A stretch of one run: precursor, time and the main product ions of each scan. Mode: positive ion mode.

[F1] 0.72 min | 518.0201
> 60 % | 190.9398
25–60 % | 163.9567; 215.9509; 241.9606
5–25 % | 106.9570; 109.0209; 134.9527; 137.0213; 150.0542; 161.9757; 173.9507; 181.0701; 185.9691; 187.9499; 188.9428; 191.9462; 208.9470; 215.9734; 216.9576; 218.9514; 219.9643; 231.9632; 247.9636; 325.9529
≤ 5 % | 79.0178; 82.9442; 102.0415; 135.9542; 164.9514; 165.9744; 166.9829; 176.9545; 186.9894; 213.9540; 217.9477; 230.9590

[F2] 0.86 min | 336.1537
> 60 % | 56.0285; 58.0445; 81.0093
25–60 % | 53.0188; 54.9973; 57.0122; 78.9919; 100.0512; 109.0029
5–25 % | 55.9899; 67.0208; 68.0288; 72.0231; 77.0115; 77.9796; 79.9954; 80.0250; 80.9163; 84.0205; 101.0482; 102.0492; 105.0448; 106.9873; 110.0053; 118.0006; 132.0145; 136.9987; 138.0006; 147.0166; 148.0195; 188.0447
≤ 5 % | 91.0280; 106.0376; 141.0391; 165.0447; 207.0658

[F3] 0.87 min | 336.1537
> 60 % | 81.0178
25–60 % | 53.0268; 55.0062; 56.0385; 58.0538; 82.0202; 109.0068
5–25 % | 54.0336; 56.0109; 57.0233; 65.0267; 72.0308; 79.0041; 96.0630; 106.9899; 108.0558; 110.0091; 115.0295; 120.0177; 128.0185; 129.0073; 129.0438; 131.0422; 132.0348; 135.9243; 136.9978; 138.0010; 141.9642; 163.0569
≤ 5 % | 81.0516; 83.0532; 120.9497; 122.0565; 153.0132; 198.0866; 198.8980

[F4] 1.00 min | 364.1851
> 60 % | 81.0175; 86.0765; 109.0042
25–60 % | 53.0276; 55.0063; 56.0389; 69.0548; 136.9960
5–25 % | 51.0155; 55.0445; 55.9979; 57.0222; 57.0433; 58.0537; 60.0358; 62.0083; 67.0374; 68.0350; 71.0512; 84.0278; 84.0665; 85.0105; 89.0166; 90.9972; 93.0322; 106.9920; 112.0605; 118.0451; 125.0611; 136.0653; 139.0009; 148.0078; 187.0572
≤ 5 % | 62.9684; 97.9798; 122.0459

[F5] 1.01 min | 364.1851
> 60 % | 81.0176
25–60 % | 55.0085; 86.0801; 136.9957
5–25 % | 53.0276; 56.0383; 57.0222; 58.0546; 69.0559; 72.0292; 72.0536; 82.0197; 84.0280; 84.0630; 93.0303; 106.9937; 109.0054; 110.0113; 112.9516; 136.0103; 148.0102
≤ 5 % | 55.0421; 68.0355; 91.0345; 112.0895; 118.0037; 120.0632; 121.0509; 128.0302; 132.0155; 142.0372; 145.8212; 166.0251; 184.0377; 193.0298; 277.0502

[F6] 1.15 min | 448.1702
> 60 % | 137.0080
5–25 % | 55.0105; 56.0428; 58.0584; 81.0248; 84.0345; 107.0003; 109.0159; 138.0102
≤ 5 % | 53.0310; 57.0267; 59.0610; 70.0559; 74.0517; 85.0638; 86.0518; 101.0581; 140.1029

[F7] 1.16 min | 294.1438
> 60 % | 53.0321; 55.0100; 56.0428; 81.0257
25–60 % | 56.0086; 57.0243; 63.0162; 106.9998; 109.0155; 137.0023
5–25 % | 52.9964; 54.9180; 57.0082; 57.0488; 58.0229; 58.0563; 58.9871; 59.0600; 60.0579; 65.0285; 68.9947; 75.0118; 77.0318; 93.0480; 103.0272; 110.0213; 113.0263; 115.0478; 122.0321; 131.0379; 133.0525; 231.2632; 232.0713
≤ 5 % | 73.0603; 167.0629; 247.0681

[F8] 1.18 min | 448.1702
> 60 % | 137.0075
25–60 % | 58.0587
5–25 % | 53.0322; 56.0436; 74.0509; 81.0238; 84.0347; 101.0582; 106.9995; 109.0154; 138.0121
≤ 5 % | 55.0114; 56.0070; 57.0263; 57.0456; 58.0207; 59.0625; 68.0455; 70.0569; 73.0665; 75.0835; 82.0262; 85.0647; 86.0479; 108.0069; 110.0180; 110.0576; 115.0719; 141.0880; 145.0497; 169.0598; 233.0634

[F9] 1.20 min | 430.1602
> 60 % | 137.0079
25–60 % | 58.0582; 81.0241
5–25 % | 53.0321; 55.0111; 56.0426; 57.0274; 82.0269; 107.0005; 109.0157
≤ 5 % | 54.0270; 59.0603; 68.0400; 70.0574; 80.0390; 84.0325; 86.0486; 119.0373; 136.0205; 138.0120; 147.0262; 192.0437; 194.0564

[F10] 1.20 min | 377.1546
> 60 % | 201.0421; 216.0637
25–60 % | 134.0570
5–25 % | 52.0106; 68.0412; 79.0208; 81.0350; 84.0459; 94.0391; 94.0511; 95.0492; 96.0561; 105.0308; 107.0486; 120.0405; 122.0206; 122.0368; 132.0388; 136.0697; 146.0421; 147.0480; 148.0302; 149.0287; 149.0652; 160.0321; 161.0624; 167.0401; 173.0457; 188.0726; 200.0365; 202.0489; 205.0499; 206.0602; 212.0330; 217.0652; 226.0449

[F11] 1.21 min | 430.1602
> 60 % | 137.0082
25–60 % | 58.0583; 81.0243
5–25 % | 53.0313; 55.0120; 56.0427; 57.0275; 70.0564; 75.0836; 86.0498; 106.9997; 109.0157; 138.0116
≤ 5 % | 54.0345; 82.0272; 83.0495; 84.0324; 114.0738; 136.0240; 141.0843; 147.0271; 192.0429

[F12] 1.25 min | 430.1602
> 60 % | 136.9919
25–60 % | 58.0519; 81.0141; 109.0030
5–25 % | 53.0263; 55.0054; 56.0371; 57.0203; 84.0260; 106.9882; 137.9970
≤ 5 % | 59.0367; 59.0563; 69.0521; 70.0493; 82.0171; 83.0445; 84.0607; 85.0546; 86.0387; 91.0317; 94.0421; 103.0247; 107.9920; 110.0106; 129.0260; 136.0087; 141.0753; 147.0101; 149.0128; 158.0311; 164.0327; 207.0374; 215.0021; 234.0383

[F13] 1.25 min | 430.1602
> 60 % | 136.9900
25–60 % | 58.0505; 81.0134; 109.0009
5–25 % | 53.0254; 55.0043; 56.0353; 59.0342; 75.0744; 84.0225; 86.0378; 106.9864; 136.0032; 137.9942; 140.0816
≤ 5 % | 57.0183; 67.0001; 68.0322; 69.0341; 70.0500; 78.0143; 85.0573; 90.9943; 101.0454; 121.9392; 136.9496; 141.0708; 147.0130; 169.0338; 187.0259; 204.0245; 263.9807

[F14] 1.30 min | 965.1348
> 60 % | 325.9721; 347.0782
25–60 % | 348.0822; 383.0296; 483.1023
5–25 % | 247.0139; 290.0173; 291.0258; 304.0604; 326.9705; 326.9913; 329.0650; 331.0580; 332.0514; 346.0663; 365.0229; 374.0659; 382.0237; 384.0329; 426.0362; 427.0509; 439.0710; 450.0743; 465.0880; 466.0867; 484.1057; 494.0016; 520.0171; 537.0247; 538.0291
≤ 5 % | 190.9482; 231.9787; 264.0374; 319.0763; 492.9960; 521.0130

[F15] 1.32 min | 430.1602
> 60 % | 137.0326
25–60 % | 58.0689; 81.0392; 109.0353
5–25 % | 53.0417; 55.0215; 56.0531; 57.0372; 107.0194; 138.0351
≤ 5 % | 59.0739; 75.0959; 82.0431; 84.0488; 86.0649; 101.0750; 110.0378; 120.0880; 136.0474; 141.1096; 164.0808

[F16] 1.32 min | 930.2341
> 60 % | 325.9726
25–60 % | 291.0245; 332.0554; 347.0798; 348.0851; 383.0342
5–25 % | 247.0070; 290.0170; 292.0292; 292.0663; 304.0654; 326.9745; 329.0635; 331.0609; 365.0230; 384.0331; 426.0407; 465.0900; 483.1042; 484.1125
≤ 5 % | 231.9794; 247.0482; 264.0364; 289.0278; 303.0461; 305.0553; 306.0974; 330.0673; 333.0579; 346.0683; 349.0827; 349.0974; 381.0092; 410.0389; 439.0744; 450.0663

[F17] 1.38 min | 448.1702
> 60 % | 137.0058
5–25 % | 56.0422; 58.0583; 74.0497; 81.0240; 84.0321; 109.0144; 138.0090
≤ 5 % | 53.0306; 88.0246; 99.0585; 101.0572; 106.9975

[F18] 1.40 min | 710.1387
> 60 % | 158.9732; 296.9410
25–60 % | 111.0188; 123.0172; 128.0056; 150.0248; 178.0104; 179.0079; 197.0130; 215.0208; 224.0063; 233.9734; 351.0037; 383.9501
5–25 % | 126.0644; 136.0060; 136.9969; 153.0340; 167.0044; 207.0714; 217.9847; 219.9742; 237.9902; 245.9902; 269.9577; 276.9837; 279.0072; 284.0240; 294.9495; 319.9736; 334.9671; 339.9692; 353.9435; 354.9532; 355.9615; 365.9473

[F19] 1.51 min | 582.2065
> 60 % | 107.0240; 136.9904
25–60 % | 120.9994; 190.0396
5–25 % | 56.0366; 58.0159; 58.0522; 68.0340; 69.0166; 70.0455; 81.0143; 86.0764; 93.0144; 93.0503; 103.0258; 105.0417; 109.0001; 126.0619; 131.0143; 133.0200; 134.0273; 135.0125; 135.0505; 136.0539; 137.9915; 144.0425; 147.0304; 148.0411; 149.0453; 159.0322; 163.0491; 172.0326; 174.0492; 191.0436; 194.0345; 195.0354

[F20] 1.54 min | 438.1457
> 60 % | 56.0338; 161.9926; 162.9756
25–60 % | 55.0031; 106.9827; 111.0409; 127.0189; 136.9885; 171.0152; 199.0035; 254.9780
5–25 % | 55.9989; 57.0179; 84.0211; 84.0378; 84.0571; 85.0532; 87.9991; 93.0091; 106.9982; 108.9983; 131.9886; 134.9884; 135.9983; 146.9847; 160.9926; 163.0051; 173.0150; 187.9607; 188.0121; 204.0331; 217.9970; 220.0490; 224.9785; 226.9988; 252.9622

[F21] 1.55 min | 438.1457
> 60 % | 56.0335; 106.9853; 161.9921; 162.9759
25–60 % | 55.9972; 106.9994; 127.0220; 134.9888; 136.9853; 146.9870; 171.0166; 199.0074; 218.0048
5–25 % | 55.0034; 57.0192; 65.0217; 68.0309; 70.0463; 84.0223; 84.0603; 90.9929; 94.0392; 104.0370; 111.0434; 112.0443; 115.0066; 135.0503; 136.0058; 137.0007; 148.0214; 175.0146; 199.9989; 224.9715; 227.0036; 254.9826; 257.0036

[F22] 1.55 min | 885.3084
> 60 % | 438.0305
25–60 % | 136.9862; 194.0283; 285.0280; 303.0334
5–25 % | 56.0348; 58.0495; 84.0217; 101.0436; 115.0570; 141.0641; 158.0829; 193.0431; 202.0133; 211.0495; 218.0011; 219.0371; 245.0058; 254.9794; 257.0043; 259.0195; 280.9516; 294.0590; 302.0459; 304.0391; 380.9860; 420.0139; 439.0299
≤ 5 % | 219.9969; 220.0204; 246.0015; 275.0125; 277.0409; 279.9571; 286.0283; 383.0036

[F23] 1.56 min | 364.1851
> 60 % | 81.0106; 86.0722; 136.9865
25–60 % | 53.0243; 55.0012; 56.0336; 57.0183; 58.0491; 60.0275; 69.0510; 108.9991
5–25 % | 57.0283; 58.0141; 70.0552; 84.0210; 84.0558; 100.0512; 106.9835; 107.9874; 112.0441; 112.0776; 120.9951; 122.0262; 146.0161; 177.0256; 233.0481
≤ 5 % | 72.0453; 78.9947; 80.9397; 82.0133; 133.0278; 136.0045; 147.9347; 147.9964; 167.0150; 298.7981

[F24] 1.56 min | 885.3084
> 60 % | 438.0306
25–60 % | 136.9856; 303.0319; 439.0294
5–25 % | 56.0345; 58.0509; 84.0235; 101.0440; 115.0623; 141.0625; 142.0662; 162.9735; 176.0255; 194.0273; 202.0145; 211.0505; 218.0016; 219.0345; 220.0101; 245.0050; 254.9788; 259.0199; 280.9468; 285.0306; 294.0611; 302.0482; 304.0336; 363.9597; 420.0238
≤ 5 % | 124.0409; 177.0266; 195.0319; 277.0412; 281.9506; 337.9975; 421.0335

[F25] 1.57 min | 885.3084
> 60 % | 438.0302
25–60 % | 194.0283; 303.0339
5–25 % | 56.0336; 58.0492; 136.9844; 141.0637; 158.0841; 166.0023; 193.0440; 218.0033; 218.0370; 219.0367; 220.0046; 220.0339; 233.0312; 245.0044; 254.9762; 259.0211; 277.0451; 280.9508; 285.0257; 286.0348; 294.0629; 302.0504; 337.9874; 338.0094; 355.0142; 380.9817; 383.0069; 420.0240; 421.0212; 437.0341; 439.0347
≤ 5 % | 96.0196; 276.0518

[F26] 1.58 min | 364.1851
> 60 % | 55.0056; 56.0379; 81.0154; 136.9933
25–60 % | 53.0266; 58.0521; 60.0311; 69.0552; 86.0774; 109.0036
5–25 % | 51.0115; 57.0196; 84.0637; 85.0640; 87.0781; 90.0159; 90.9984; 91.0326; 93.0109; 106.9898; 112.0533; 117.9976; 136.0102; 137.9943; 140.0134; 162.0396; 241.9545; 289.0769; 355.1485
≤ 5 % | 55.9994; 59.0354; 78.9979; 96.0208; 107.9930; 171.0165; 218.0361

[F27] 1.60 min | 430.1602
> 60 % | 137.0091
25–60 % | 58.0580; 81.0246
5–25 % | 53.0329; 55.0129; 56.0432; 57.0268; 107.0003; 109.0168; 136.0223; 138.0115
≤ 5 % | 77.0267; 84.0346; 85.0642; 86.0525; 96.0347; 204.0495

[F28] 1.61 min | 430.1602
> 60 % | 137.0077
25–60 % | 58.0581; 81.0243; 109.0153
5–25 % | 53.0321; 55.0106; 56.0427; 57.0266; 84.0349; 86.0489; 106.9990; 138.0086
≤ 5 % | 68.0422; 75.0827; 82.0270; 101.0607; 140.0975

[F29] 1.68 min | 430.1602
> 60 % | 137.0086
25–60 % | 58.0590; 81.0243
5–25 % | 53.0317; 55.0127; 56.0430; 57.0266; 84.0354; 107.0011; 109.0173; 138.0119
≤ 5 % | 55.0495; 59.0414; 68.0422; 77.0288; 82.0260; 85.0649; 86.0493; 92.0436; 108.0061; 136.0267; 137.0487; 139.0138; 141.0881; 203.0928

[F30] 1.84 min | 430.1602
> 60 % | 137.0087
25–60 % | 81.0243
5–25 % | 53.0335; 55.0118; 56.0423; 57.0272; 58.0590; 84.0363; 107.0010; 109.0163; 138.0115
≤ 5 % | 59.0228; 59.0641; 70.0570; 82.0288; 84.0685; 86.0505; 101.0576; 136.0223; 154.9658; 192.0523; 194.0661

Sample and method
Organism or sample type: Antarctic bacteria
Mass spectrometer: Agilent QTOF
Preparation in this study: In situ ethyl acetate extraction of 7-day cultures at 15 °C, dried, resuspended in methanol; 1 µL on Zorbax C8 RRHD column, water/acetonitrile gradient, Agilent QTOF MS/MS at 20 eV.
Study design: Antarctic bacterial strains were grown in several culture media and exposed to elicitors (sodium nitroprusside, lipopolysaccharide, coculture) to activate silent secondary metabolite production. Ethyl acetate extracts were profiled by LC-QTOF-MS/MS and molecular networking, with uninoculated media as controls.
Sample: treatment: lipopolysaccharide (LPS); medium: IMA
Data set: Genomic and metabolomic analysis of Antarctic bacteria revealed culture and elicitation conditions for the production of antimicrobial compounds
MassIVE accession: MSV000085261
